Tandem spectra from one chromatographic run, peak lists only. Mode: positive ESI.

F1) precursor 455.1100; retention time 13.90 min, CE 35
293.1114 999
293.9935 61
408.9875 63
419.1399 35
436.3421 24
441.2275 24

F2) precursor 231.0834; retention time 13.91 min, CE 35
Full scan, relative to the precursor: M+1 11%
96.9534 24
100.9584 24
120.9166 26
124.0064 59
177.0025 205
183.0443 159
185.0169 999
187.0712 35
194.8230 57
199.1443 123
213.1057 612

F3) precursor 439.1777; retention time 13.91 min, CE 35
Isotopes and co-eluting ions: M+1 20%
231.1496 999
259.0756 67
277.2016 199
322.3429 37
339.3190 58
347.2206 113
348.8564 44
351.0394 33
365.0783 113
380.9646 125
402.7931 90
420.3502 42
421.2608 130
430.8768 55

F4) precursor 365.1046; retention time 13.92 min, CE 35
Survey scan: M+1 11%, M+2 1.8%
185.0104 168
186.0681 45
202.9872 944
204.0317 270
234.1237 28
244.9992 52
275.0498 179
276.0588 133
305.1038 999
306.1195 449
330.0957 28
335.2952 34
347.1543 797
348.1180 788

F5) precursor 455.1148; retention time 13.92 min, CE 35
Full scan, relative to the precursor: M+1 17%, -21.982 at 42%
275.0624 24
293.1066 999
294.0979 37
335.0783 31
354.9968 30
409.0722 26
419.1364 36
427.2703 53
436.5110 21
437.1376 40
440.4434 21

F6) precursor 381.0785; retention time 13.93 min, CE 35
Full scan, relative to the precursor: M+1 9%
201.0069 81
233.9547 134
249.0869 349
251.1499 999
252.1079 163
260.8783 114
290.7192 310
320.8658 146
344.0198 97
344.7084 111
345.3221 222
363.1149 758
371.2441 170
373.3110 118

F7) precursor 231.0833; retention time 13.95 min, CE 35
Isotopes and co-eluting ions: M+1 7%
126.9464 67
128.9803 57
140.9720 139
155.0162 57
157.0116 79
169.1323 63
172.9700 58
182.8849 115
185.0472 999
186.8827 32
195.1096 77
201.1870 55
213.0521 629
213.9989 95

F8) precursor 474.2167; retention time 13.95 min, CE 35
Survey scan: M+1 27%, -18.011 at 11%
162.8366 152
280.1508 126
288.9181 153
307.0093 179
325.1175 999
342.8236 552
344.2551 132
370.2316 186
383.9619 225
415.1357 174
417.1988 176
430.3106 127
456.0363 850
464.8761 233

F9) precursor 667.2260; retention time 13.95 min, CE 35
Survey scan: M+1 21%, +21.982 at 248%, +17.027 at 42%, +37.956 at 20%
325.0387 556
373.2060 276
386.1082 452
468.5085 619
472.1597 272
485.3970 999
486.5357 408
631.1187 613
644.2820 502
648.8477 425
652.2581 658
654.8454 291
655.7300 536
657.9385 295

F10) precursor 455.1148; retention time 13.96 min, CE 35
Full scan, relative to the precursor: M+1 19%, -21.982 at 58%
293.1312 999
294.1168 58
335.0569 28
355.1042 38
408.9872 36
419.0472 25
427.2827 21

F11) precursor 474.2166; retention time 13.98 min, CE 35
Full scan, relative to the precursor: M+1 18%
162.8898 151
307.1187 141
311.9971 396
324.9357 999
342.9114 339
369.3116 143
370.1180 151
384.3463 245
407.2710 122
437.8983 117
448.1176 225
456.0969 684
464.2617 121
465.2560 495

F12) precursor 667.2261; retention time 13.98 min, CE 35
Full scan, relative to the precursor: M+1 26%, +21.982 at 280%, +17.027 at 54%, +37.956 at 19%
325.3271 193
386.3534 234
467.2257 174
485.4489 999
486.7235 283
538.1653 93
593.1367 75
631.1287 106
633.3810 334
639.6057 256
648.2034 122
650.3361 187
654.9041 114
658.1641 244

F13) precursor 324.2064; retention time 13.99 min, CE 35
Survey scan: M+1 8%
212.1135 24
268.1682 999

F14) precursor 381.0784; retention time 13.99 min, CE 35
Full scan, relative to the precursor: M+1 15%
139.9893 109
216.0983 69
233.8914 240
249.0705 539
251.0358 999
260.9301 185
290.8257 333
320.8181 74
340.2401 84
344.2176 72
363.0467 950
364.1132 128
372.0984 124
372.7102 117

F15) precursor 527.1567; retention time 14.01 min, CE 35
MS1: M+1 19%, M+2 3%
203.1026 25
347.1345 480
365.1865 999
366.1390 26
437.1090 30
467.2790 295
509.2255 117

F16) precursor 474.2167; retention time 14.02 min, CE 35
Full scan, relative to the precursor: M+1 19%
162.8372 520
187.2266 185
324.3360 238
325.0510 999
342.3055 203
343.0001 488
344.9613 210
361.0587 194
370.1443 548
384.1209 312
455.4827 204
456.2055 946
464.7093 258
465.4166 252

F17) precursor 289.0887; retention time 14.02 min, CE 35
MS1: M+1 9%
114.8825 34
171.0674 97
188.9982 999
199.0144 25
202.9786 38
231.0907 112
270.0020 22
271.0665 435
279.9047 158

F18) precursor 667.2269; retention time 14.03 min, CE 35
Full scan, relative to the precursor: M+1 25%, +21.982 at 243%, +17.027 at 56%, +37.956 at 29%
324.8944 224
368.2252 98
386.3424 138
467.4952 133
485.3701 999
486.5416 179
503.6580 129
527.4808 106
546.9716 82
607.4633 93
631.0377 120
648.3437 160
649.7691 166
655.6258 354

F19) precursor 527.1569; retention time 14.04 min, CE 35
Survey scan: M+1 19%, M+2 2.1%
347.1353 473
365.1664 999
437.2988 22
467.2745 322
468.2948 27
509.2805 92

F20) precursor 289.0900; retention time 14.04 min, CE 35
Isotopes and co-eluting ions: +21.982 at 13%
114.9898 37
144.9386 24
164.9887 24
171.1140 51
189.0452 999
202.9164 32
207.8656 38
231.1131 107
253.0345 64
257.2478 46
262.2036 32
270.9931 370
280.2200 109

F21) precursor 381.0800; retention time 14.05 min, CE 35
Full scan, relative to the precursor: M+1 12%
162.0542 202
201.0851 181
234.1357 243
248.9442 477
251.0657 983
252.1959 104
261.1296 99
266.0970 100
290.9888 464
337.0731 95
360.9635 98
362.3829 501
363.0836 999
373.2556 113

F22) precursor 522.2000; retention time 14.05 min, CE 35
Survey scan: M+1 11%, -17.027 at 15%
270.9639 61
276.2527 68
324.9796 403
366.2297 164
382.6855 74
388.2302 63
458.4603 81
460.2571 56
485.2733 288
486.7893 999
489.0878 89
503.3364 154
503.9477 94
512.7930 180

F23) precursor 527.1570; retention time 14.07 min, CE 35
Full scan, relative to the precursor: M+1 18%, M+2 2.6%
203.0530 22
347.1631 374
365.2237 999
467.2081 226
509.2915 90

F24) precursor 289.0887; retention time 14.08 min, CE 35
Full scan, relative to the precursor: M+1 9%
170.9877 79
189.0309 999
203.1080 31
231.0741 54
271.0306 377
280.0790 71

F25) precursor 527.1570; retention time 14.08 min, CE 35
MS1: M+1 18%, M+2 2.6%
347.2243 414
348.2286 103
365.1808 999
366.2975 195
407.2735 27
437.0950 21
467.2994 266
468.3187 47
509.2718 123
510.2974 43

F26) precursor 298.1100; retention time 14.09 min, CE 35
151.9339 999
165.9688 39
208.1436 40
262.9976 22
279.1492 24
280.0648 63
289.0020 108

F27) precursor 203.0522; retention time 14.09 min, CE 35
85.9433 46
112.9944 201
127.1171 30
139.0683 47
140.9179 22
142.8956 125
156.8780 39
158.9687 74
167.1384 40
173.0973 36
185.0521 999

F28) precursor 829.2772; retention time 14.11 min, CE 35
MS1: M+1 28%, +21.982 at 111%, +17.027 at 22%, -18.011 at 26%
289.2484 200
354.3719 194
367.0609 345
477.3870 280
487.2754 999
529.4745 654
541.4812 487
569.4880 375
680.9883 468
709.0054 205
739.5502 198
769.2885 147
783.7515 238
792.8787 335

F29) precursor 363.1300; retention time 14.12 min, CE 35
171.0219 91
189.1219 76
201.1347 68
216.0542 186
245.2515 231
263.1199 836
264.1326 90
273.0993 999
281.3315 86
289.1265 703
344.3909 126
345.1727 429
346.1412 97
354.6899 65

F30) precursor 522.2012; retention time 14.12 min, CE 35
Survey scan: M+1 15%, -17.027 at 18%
275.1586 56
275.9820 42
324.9129 412
365.1612 56
366.0577 71
484.8083 199
486.8709 999
494.8768 95
501.2932 120
503.4579 649
504.6620 363
505.4919 47
506.2059 105
510.6539 130

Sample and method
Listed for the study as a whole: food metagenome, blank sample
Instrument: LTQ-FT (Thermo Fisher Scientific)
This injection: organism: food metagenome; food: Bread
Study: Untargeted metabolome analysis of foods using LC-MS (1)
